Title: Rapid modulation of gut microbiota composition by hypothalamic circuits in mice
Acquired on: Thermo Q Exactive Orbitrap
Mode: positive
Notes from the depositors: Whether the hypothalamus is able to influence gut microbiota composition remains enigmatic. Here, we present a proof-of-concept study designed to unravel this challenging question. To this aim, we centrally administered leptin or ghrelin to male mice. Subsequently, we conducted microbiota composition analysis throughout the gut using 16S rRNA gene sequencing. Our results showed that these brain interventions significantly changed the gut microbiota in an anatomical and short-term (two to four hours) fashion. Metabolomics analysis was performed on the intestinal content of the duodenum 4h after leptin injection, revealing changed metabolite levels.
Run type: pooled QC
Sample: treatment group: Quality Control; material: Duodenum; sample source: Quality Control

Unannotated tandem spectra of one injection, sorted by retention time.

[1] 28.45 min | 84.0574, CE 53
56.0498 1.00 | 53.0027 0.43

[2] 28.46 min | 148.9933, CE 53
108.0576 1.00 | 92.0053 0.88 | 53.9628 0.74 | 52.0440 0.66

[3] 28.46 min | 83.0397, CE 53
67.8865 1.00 | 54.0571 0.96 | 67.8830 0.94 | 54.0273 0.91

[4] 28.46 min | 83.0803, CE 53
81.4189 1.00 | 69.9292 0.97 | 54.9967 0.95

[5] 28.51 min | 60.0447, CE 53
52.5688 1.00 | 54.5632 0.87

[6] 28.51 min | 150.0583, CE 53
61.0110 1.00 | 104.0529 0.77 | 56.0497 0.59 | 133.0319 0.55

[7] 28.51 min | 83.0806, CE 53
75.0799 1.00 | 67.7961 0.91 | 72.0423 0.88 | 56.5405 0.75

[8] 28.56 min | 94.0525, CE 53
52.0186 1.00 | 94.0526 0.64 | 53.0262 0.53 | 86.0674 0.51 | 66.0339 0.45

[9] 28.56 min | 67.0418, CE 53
58.2699 1.00 | 56.6682 0.98 | 65.3298 0.94 | 58.8394 0.92 | 53.0101 0.88

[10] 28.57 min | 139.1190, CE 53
92.1103 1.00 | 121.0397 0.70 | 92.0034 0.37 | 63.0430 0.24

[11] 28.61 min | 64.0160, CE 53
64.0183 1.00 | 61.3588 0.38 | 57.4443 0.36

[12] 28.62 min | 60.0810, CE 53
60.0811 1.00 | 60.0447 0.15

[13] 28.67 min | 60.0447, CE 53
60.0811 1.00 | 60.0447 0.17

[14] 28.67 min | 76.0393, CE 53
58.0655 1.00 | 67.1660 0.16 | 56.7157 0.15 | 53.5728 0.12

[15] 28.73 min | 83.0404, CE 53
54.1106 1.00 | 50.1268 0.92

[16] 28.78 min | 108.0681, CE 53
62.9998 1.00 | 67.0419 0.37 | 80.0261 0.28

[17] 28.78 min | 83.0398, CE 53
62.5060 1.00 | 53.1456 0.89 | 52.2287 0.78

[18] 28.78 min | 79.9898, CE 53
64.5310 1.00 | 70.6797 0.76

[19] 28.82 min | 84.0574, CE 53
56.0499 1.00 | 53.0027 0.76 | 59.0138 0.29

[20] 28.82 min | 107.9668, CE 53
62.9998 1.00 | 72.0811 0.32 | 50.9043 0.19

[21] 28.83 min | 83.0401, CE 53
74.0963 1.00 | 61.4758 0.99 | 70.8100 0.95 | 56.9309 0.92 | 73.3164 0.91 | 50.6448 0.89 | 77.1450 0.88 | 53.5260 0.80

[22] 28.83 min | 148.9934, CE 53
104.7657 1.00 | 117.1209 0.83 | 75.0711 0.83 | 86.4270 0.79 | 80.3610 0.79 | 67.1306 0.77 | 62.4768 0.77 | 68.6878 0.77 | 59.1532 0.72 | 51.2829 0.63

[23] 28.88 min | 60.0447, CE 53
50.1853 1.00

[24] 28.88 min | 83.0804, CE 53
60.5978 1.00 | 60.5597 0.87

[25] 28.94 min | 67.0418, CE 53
51.3610 1.00 | 56.9621 0.91 | 59.3574 0.90

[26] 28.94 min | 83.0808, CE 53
83.0604 1.00

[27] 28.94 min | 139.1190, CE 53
92.1103 1.00 | 121.0399 0.75 | 93.0447 0.40

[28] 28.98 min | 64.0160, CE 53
64.0184 1.00 | 58.9187 0.37

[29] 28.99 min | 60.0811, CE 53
60.0812 1.00 | 60.0447 0.17

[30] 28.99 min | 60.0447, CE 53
58.3424 1.00
